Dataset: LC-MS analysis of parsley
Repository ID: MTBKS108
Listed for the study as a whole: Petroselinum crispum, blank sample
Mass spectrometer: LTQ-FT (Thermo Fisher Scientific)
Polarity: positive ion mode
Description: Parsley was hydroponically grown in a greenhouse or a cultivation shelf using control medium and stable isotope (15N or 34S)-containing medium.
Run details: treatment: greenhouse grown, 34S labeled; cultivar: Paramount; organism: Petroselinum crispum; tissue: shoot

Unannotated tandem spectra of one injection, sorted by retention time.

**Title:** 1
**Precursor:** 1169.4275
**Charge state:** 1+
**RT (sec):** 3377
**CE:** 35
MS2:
521.1498, 999
921.8790, 709
520.3177, 600
923.3214, 514
1153.0073, 440
519.1886, 391
673.5192, 356
657.2139, 302
738.8114, 280
391.3481, 253
1042.4366, 219
1153.6573, 201
1024.7593, 201
929.1781, 195
699.7706, 191
762.0421, 182
892.7609, 176
367.3649, 174
757.4139, 166
345.0689, 159
1009.3619, 158
857.5504, 158
485.0035, 116
989.0021, 108
1097.7198, 107
721.3773, 98
639.0896, 90
887.2943, 81
$$$$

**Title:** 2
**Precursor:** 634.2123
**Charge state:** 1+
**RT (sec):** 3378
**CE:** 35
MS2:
617.2628, 999
255.2086, 857
503.0406, 592
454.0064, 344
270.7510, 313
331.3911, 184
314.2353, 183
332.3237, 165
433.1267, 162
599.3468, 127
317.3005, 99
333.2227, 96
591.2225, 93
473.2958, 93
315.0915, 88
309.2255, 84
626.3599, 81
571.2748, 78
622.9782, 72
455.4220, 69
301.3163, 61
451.9798, 53
625.7262, 51
595.7816, 46
283.2736, 42
$$$$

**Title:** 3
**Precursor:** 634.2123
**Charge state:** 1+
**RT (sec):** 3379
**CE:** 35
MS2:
617.0234, 999
255.1373, 594
503.2016, 560
270.9973, 369
333.2541, 257
314.0663, 216
603.3550, 145
548.9013, 130
573.3005, 128
349.1934, 119
301.1273, 117
607.3702, 102
473.4875, 99
332.2392, 96
316.0970, 96
375.2844, 79
397.2056, 79
243.0959, 77
315.1038, 75
591.1536, 70
432.9642, 68
605.4855, 60
253.1837, 58
453.2410, 56
331.1432, 54
387.2798, 54
417.0787, 51
317.1768, 44
$$$$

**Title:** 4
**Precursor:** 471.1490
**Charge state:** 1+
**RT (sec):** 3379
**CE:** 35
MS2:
452.9453, 999
455.3518, 776
383.1278, 555
411.0432, 539
425.3082, 484
427.4598, 483
462.2119, 348
441.3911, 280
339.1833, 274
325.7237, 263
397.2088, 243
152.0827, 159
271.1295, 150
435.3119, 146
340.2533, 137
385.1469, 136
377.3134, 128
429.4550, 128
363.2418, 120
417.2012, 120
208.8717, 112
327.2975, 112
207.2562, 105
412.2755, 105
384.4302, 98
288.3198, 97
443.2804, 97
341.3854, 89
$$$$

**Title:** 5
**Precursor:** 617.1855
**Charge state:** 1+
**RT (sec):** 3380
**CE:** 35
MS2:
600.2111, 999
588.0443, 132
574.3637, 100
424.2428, 90
573.4813, 82
572.1998, 80
531.1642, 71
586.4172, 70
536.9543, 68
546.3646, 65
556.4565, 65
437.4474, 57
492.1138, 57
379.8212, 52
221.0874, 51
558.2711, 50
265.9179, 49
332.1451, 49
286.0876, 47
481.1648, 43
418.3563, 43
386.2614, 41
$$$$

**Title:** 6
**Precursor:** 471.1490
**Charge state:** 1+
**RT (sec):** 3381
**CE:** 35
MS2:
453.2132, 999
452.3929, 278
239.1134, 189
272.1981, 89
211.2565, 79
283.1399, 74
315.1545, 73
285.0730, 67
426.1749, 62
289.1728, 62
425.4829, 62
407.0634, 60
427.3244, 57
435.2159, 55
333.1843, 55
222.9104, 53
345.1067, 52
434.3426, 50
382.4545, 48
455.4427, 46
436.1955, 45
413.4206, 44
385.0811, 43
451.2626, 43
334.7481, 41
$$$$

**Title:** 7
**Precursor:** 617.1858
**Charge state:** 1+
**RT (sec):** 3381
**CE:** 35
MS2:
600.0861, 999
574.0337, 693
572.1873, 439
582.2416, 400
600.7269, 387
558.2299, 285
390.0966, 204
449.7485, 203
471.4877, 195
456.3815, 180
464.4230, 160
351.2792, 159
602.2946, 155
301.1473, 152
457.3558, 150
583.3377, 143
340.0955, 128
589.5439, 124
483.4202, 117
316.1199, 109
437.7546, 107
270.2821, 104
388.2325, 104
239.0241, 100
341.2361, 100
545.1041, 94
478.4164, 94
559.4391, 88
$$$$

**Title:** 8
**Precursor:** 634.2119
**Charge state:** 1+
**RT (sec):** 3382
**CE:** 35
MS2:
554.2079, 999
618.2892, 262
472.2069, 245
504.6756, 92
558.2744, 73
491.0554, 73
463.1327, 64
256.0958, 57
545.2872, 48
627.3317, 42
522.3101, 41
$$$$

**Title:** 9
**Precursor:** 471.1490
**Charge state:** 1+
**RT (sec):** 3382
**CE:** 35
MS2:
454.2417, 999
453.4326, 238
405.1730, 117
418.0313, 77
389.3200, 76
425.8433, 75
463.0042, 54
461.2784, 52
338.0181, 41
$$$$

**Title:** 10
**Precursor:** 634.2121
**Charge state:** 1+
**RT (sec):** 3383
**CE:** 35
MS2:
554.0839, 999
472.0831, 535
491.0186, 190
618.2198, 147
545.2629, 143
552.8154, 132
291.1747, 104
272.1168, 92
315.2472, 69
389.0178, 69
618.9578, 64
451.1855, 61
608.5302, 61
390.0643, 54
441.1672, 50
194.2390, 46
435.7867, 46
504.2176, 45
333.3598, 43
372.3801, 42
510.9831, 42
330.9733, 41
$$$$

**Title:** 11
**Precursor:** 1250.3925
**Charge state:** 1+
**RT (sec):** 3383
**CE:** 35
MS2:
1232.7476, 999
$$$$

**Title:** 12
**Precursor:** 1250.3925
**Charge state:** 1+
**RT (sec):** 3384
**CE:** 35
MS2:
1053.6593, 999
989.5792, 697
1009.5193, 509
1124.3975, 411
927.6014, 316
1109.2974, 294
1172.3187, 291
1028.5609, 274
1215.6729, 185
1165.7360, 135
697.1919, 126
650.3996, 105
$$$$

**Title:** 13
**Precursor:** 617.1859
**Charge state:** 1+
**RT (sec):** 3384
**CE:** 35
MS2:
601.3015, 999
245.0196, 205
574.7343, 196
537.6485, 191
317.1672, 189
275.2357, 177
456.2100, 163
455.4117, 154
353.2363, 151
365.0645, 141
610.0793, 130
485.1459, 129
600.5745, 123
543.3256, 123
572.5060, 118
531.7527, 118
256.1738, 110
453.9510, 104
602.4009, 101
251.9838, 98
462.3831, 98
553.6898, 94
583.0073, 89
591.2191, 85
329.1177, 76
489.9794, 72
557.0042, 72
604.4805, 67
$$$$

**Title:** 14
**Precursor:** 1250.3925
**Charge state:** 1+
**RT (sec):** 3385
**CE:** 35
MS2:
1202.1288, 999
$$$$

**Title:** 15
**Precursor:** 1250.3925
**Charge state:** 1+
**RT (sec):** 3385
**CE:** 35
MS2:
1119.0500, 999
1046.0857, 945
1200.4041, 878
1033.7462, 778
1217.2051, 775
1163.1848, 693
1184.0559, 564
742.3479, 482
929.5242, 480
1189.7352, 361
894.2325, 279
1053.6057, 279
1045.3708, 257
$$$$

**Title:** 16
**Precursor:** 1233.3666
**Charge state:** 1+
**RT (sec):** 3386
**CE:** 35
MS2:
1015.5437, 999
1024.6150, 227
$$$$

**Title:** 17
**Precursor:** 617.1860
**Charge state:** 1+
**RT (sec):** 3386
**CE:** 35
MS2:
601.1824, 999
609.6404, 321
577.0007, 281
242.9569, 279
468.5366, 238
591.6945, 231
602.2100, 197
573.2988, 176
370.2924, 175
586.2775, 168
575.1618, 149
194.2105, 143
439.2498, 142
287.0148, 135
436.3337, 134
498.0970, 100
258.1375, 93
275.0717, 86
485.0952, 79
565.3610, 79
587.3062, 79
427.2450, 79
454.0199, 79
493.3426, 65
496.4421, 45
$$$$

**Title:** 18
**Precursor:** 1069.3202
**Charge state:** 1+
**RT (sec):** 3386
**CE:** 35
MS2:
708.4539, 999
758.4520, 941
$$$$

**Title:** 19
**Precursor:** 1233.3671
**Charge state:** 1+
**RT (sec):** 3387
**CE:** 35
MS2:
689.8298, 999
1060.8169, 539
806.2952, 299
$$$$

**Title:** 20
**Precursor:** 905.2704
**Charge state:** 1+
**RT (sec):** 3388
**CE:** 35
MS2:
453.1281, 999
886.9377, 471
291.2085, 328
741.0041, 262
722.8781, 190
599.0387, 133
868.9527, 133
569.1312, 111
288.9630, 111
435.4627, 95
656.2797, 85
363.1550, 76
271.0215, 74
536.6691, 63
580.7452, 60
398.9670, 59
454.9748, 57
845.4258, 53
519.1385, 53
581.4976, 50
437.1555, 40
625.2991, 40
$$$$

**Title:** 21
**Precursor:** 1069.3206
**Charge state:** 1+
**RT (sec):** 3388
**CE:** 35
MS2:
901.1589, 999
992.0880, 643
874.0197, 512
983.7668, 477
801.1560, 378
1050.3881, 345
$$$$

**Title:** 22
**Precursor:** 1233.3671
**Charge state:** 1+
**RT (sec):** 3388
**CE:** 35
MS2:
1102.3839, 999
1145.8475, 335
887.6234, 230
$$$$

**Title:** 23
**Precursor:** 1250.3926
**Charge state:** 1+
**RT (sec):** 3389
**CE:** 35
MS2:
1233.7203, 999
$$$$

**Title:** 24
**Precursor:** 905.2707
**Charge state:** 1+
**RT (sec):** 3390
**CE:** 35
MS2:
453.1617, 999
887.2273, 319
598.9736, 127
741.4550, 116
580.9300, 97
290.9517, 93
723.0616, 85
363.1845, 77
272.9544, 74
803.0030, 72
814.9449, 72
399.0914, 72
705.2102, 68
579.3483, 60
434.7788, 53
391.1768, 42
615.1597, 41
868.9730, 40
$$$$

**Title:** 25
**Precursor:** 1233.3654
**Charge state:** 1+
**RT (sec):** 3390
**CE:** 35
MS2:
553.4542, 999
433.9035, 496
1152.9150, 496
$$$$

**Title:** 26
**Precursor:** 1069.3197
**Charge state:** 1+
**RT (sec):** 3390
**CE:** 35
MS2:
608.4218, 999
1041.5493, 505
$$$$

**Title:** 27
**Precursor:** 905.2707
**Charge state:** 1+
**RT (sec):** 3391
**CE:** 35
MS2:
454.0111, 999
273.2344, 320
600.0922, 320
399.9191, 255
453.2631, 222
837.6559, 189
255.2128, 180
393.0664, 168
888.1900, 168
274.1420, 137
742.1353, 100
279.1513, 96
552.3763, 85
256.0633, 81
560.3056, 65
816.1240, 65
391.3502, 61
550.1829, 61
705.4308, 61
272.1808, 51
580.2209, 46
724.1889, 46
289.0252, 41
$$$$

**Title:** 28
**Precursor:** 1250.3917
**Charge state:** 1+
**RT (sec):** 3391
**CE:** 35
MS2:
1164.3574, 999
$$$$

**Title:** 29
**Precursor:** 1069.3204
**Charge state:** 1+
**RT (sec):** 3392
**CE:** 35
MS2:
762.2709, 999
816.1797, 850
583.5734, 726
908.7196, 576
906.1425, 447
504.0154, 385
1052.2640, 354
829.4600, 322
802.7141, 229
$$$$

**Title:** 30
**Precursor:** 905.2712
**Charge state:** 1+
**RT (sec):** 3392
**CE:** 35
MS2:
453.9956, 999
888.2634, 860
453.1457, 805
291.2335, 456
682.3929, 290
804.1356, 279
870.1887, 207
543.3293, 203
603.9306, 202
537.2406, 193
742.4642, 188
334.1916, 185
399.0492, 177
256.0967, 170
706.3774, 168
435.8660, 167
723.0994, 146
274.0998, 137
580.9786, 130
582.1996, 130
332.7084, 130
580.1258, 129
598.2512, 106
600.2251, 98
289.0986, 83
$$$$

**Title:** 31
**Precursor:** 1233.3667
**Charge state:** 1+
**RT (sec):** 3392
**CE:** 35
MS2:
675.1680, 999
899.4678, 385
1073.2621, 278
$$$$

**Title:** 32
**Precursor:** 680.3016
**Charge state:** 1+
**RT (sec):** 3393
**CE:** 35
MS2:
551.2283, 999
533.2384, 719
662.2733, 575
605.1511, 329
550.3865, 275
661.3076, 173
644.2790, 133
532.2377, 125
369.1425, 118
587.2806, 115
515.2398, 102
387.3292, 96
223.1402, 87
329.1719, 64
497.9808, 59
386.6941, 57
549.3276, 50
$$$$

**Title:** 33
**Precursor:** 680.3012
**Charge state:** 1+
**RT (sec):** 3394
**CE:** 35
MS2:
551.2100, 999
533.2374, 659
662.2632, 592
605.3359, 251
550.4308, 240
532.4322, 169
515.2840, 122
369.1484, 120
661.2259, 120
644.3984, 117
387.2126, 110
587.4719, 104
223.0764, 96
604.4821, 69
549.4302, 61
329.0834, 53
498.2802, 47
331.1942, 44
586.7104, 42
$$$$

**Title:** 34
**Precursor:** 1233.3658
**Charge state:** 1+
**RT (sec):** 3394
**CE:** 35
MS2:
950.7885, 999
$$$$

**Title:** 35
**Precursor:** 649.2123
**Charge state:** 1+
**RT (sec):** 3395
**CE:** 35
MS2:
271.0373, 999
433.0132, 224
487.1946, 42
$$$$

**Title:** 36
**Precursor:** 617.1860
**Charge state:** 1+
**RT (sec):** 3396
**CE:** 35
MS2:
599.3845, 999
292.3334, 928
351.1931, 736
597.1581, 399
587.2427, 373
273.2410, 348
454.3741, 347
453.2045, 321
227.9636, 294
$$$$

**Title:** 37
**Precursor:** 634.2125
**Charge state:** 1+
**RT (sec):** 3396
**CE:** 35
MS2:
539.2099, 999
606.2264, 590
616.9139, 461
296.0811, 283
331.2111, 279
482.3486, 231
616.2169, 230
313.8914, 213
291.2598, 179
$$$$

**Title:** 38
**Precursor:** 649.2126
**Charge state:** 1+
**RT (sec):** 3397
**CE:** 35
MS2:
271.0234, 999
433.1103, 212
486.9889, 152
$$$$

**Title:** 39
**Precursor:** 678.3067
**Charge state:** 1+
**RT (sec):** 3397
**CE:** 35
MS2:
549.1813, 999
531.1845, 737
660.1691, 632
603.2841, 299
367.0844, 127
642.4289, 125
513.2040, 120
385.2016, 114
585.3716, 112
221.1134, 90
327.1483, 66
645.3138, 57
646.2789, 56
496.0947, 45
$$$$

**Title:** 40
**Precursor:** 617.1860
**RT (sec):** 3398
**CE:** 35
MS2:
284.2228, 999
599.6542, 621
226.2116, 410
477.3564, 355
$$$$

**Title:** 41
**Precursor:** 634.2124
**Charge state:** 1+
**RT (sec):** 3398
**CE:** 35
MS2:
387.3763, 999
291.1912, 705
471.8808, 466
587.0531, 437
615.7151, 437
$$$$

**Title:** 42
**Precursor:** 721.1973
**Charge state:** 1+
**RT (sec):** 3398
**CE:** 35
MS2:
271.0579, 999
272.0695, 522
520.0911, 356
519.0939, 327
636.0742, 80
635.0314, 58
$$$$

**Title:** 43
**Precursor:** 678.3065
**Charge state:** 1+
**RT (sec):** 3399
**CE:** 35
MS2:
549.1739, 999
531.2312, 728
660.1306, 716
603.4218, 290
585.2731, 138
642.3140, 132
385.2341, 120
367.1669, 118
513.3041, 112
221.0619, 89
645.2502, 81
496.0587, 81
646.2778, 69
456.1483, 50
$$$$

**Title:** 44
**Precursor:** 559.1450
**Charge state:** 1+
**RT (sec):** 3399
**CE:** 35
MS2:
477.4176, 999
541.3415, 805
522.6844, 613
523.5161, 436
540.3580, 404
532.0299, 396
415.2353, 292
536.7537, 240
253.1562, 199
217.2294, 198
471.8265, 164
515.1470, 160
416.9999, 143
391.3866, 135
397.1029, 129
425.1624, 117
383.2471, 116
325.2999, 115
339.8934, 110
420.8329, 107
498.0654, 98
505.1061, 91
271.1525, 91
487.4835, 87
399.7742, 86
508.6046, 81
367.1459, 77
422.4004, 77
$$$$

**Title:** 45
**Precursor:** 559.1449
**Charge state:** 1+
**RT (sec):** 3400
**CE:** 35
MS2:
523.2590, 999
541.1821, 875
540.2371, 408
271.1646, 289
477.2878, 211
435.3929, 201
495.0833, 175
339.1713, 173
479.1876, 160
382.1481, 138
163.2118, 125
387.7554, 120
502.3738, 120
477.9351, 117
370.4354, 116
530.4971, 104
253.2595, 101
415.4101, 95
497.3055, 77
416.3798, 68
478.5791, 64
383.9636, 55
513.5500, 50
515.0664, 46
397.1033, 46
302.8467, 42
$$$$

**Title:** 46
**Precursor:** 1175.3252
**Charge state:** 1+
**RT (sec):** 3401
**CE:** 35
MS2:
453.1206, 999
$$$$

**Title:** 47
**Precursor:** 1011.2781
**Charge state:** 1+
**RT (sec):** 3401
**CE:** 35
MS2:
967.1976, 999
643.2247, 372
993.5800, 248
848.7917, 201
$$$$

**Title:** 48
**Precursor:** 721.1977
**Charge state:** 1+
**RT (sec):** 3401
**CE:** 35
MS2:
271.0262, 999
519.1007, 439
272.0253, 269
520.0767, 200
635.0715, 68
636.1747, 52
433.0463, 48
473.1132, 48
$$$$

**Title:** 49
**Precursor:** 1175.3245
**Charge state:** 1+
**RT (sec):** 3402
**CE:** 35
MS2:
1012.9248, 999
991.9929, 868
1013.8984, 803
1131.3788, 801
$$$$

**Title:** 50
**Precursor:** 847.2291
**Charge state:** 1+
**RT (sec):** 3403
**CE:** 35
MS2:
395.1284, 999
453.1355, 505
665.0736, 236
291.0981, 234
828.8410, 229
683.2867, 209
541.1422, 181
810.9619, 160
647.2372, 157
255.0617, 139
435.1628, 132
829.4752, 123
417.1365, 109
599.3763, 83
359.1011, 70
273.1088, 69
519.1339, 69
377.2363, 67
703.0082, 62
685.1425, 58
598.7375, 57
682.6664, 55
271.1307, 43
$$$$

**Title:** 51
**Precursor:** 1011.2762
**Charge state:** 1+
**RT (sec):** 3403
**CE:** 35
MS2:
876.5439, 999
603.5574, 665
$$$$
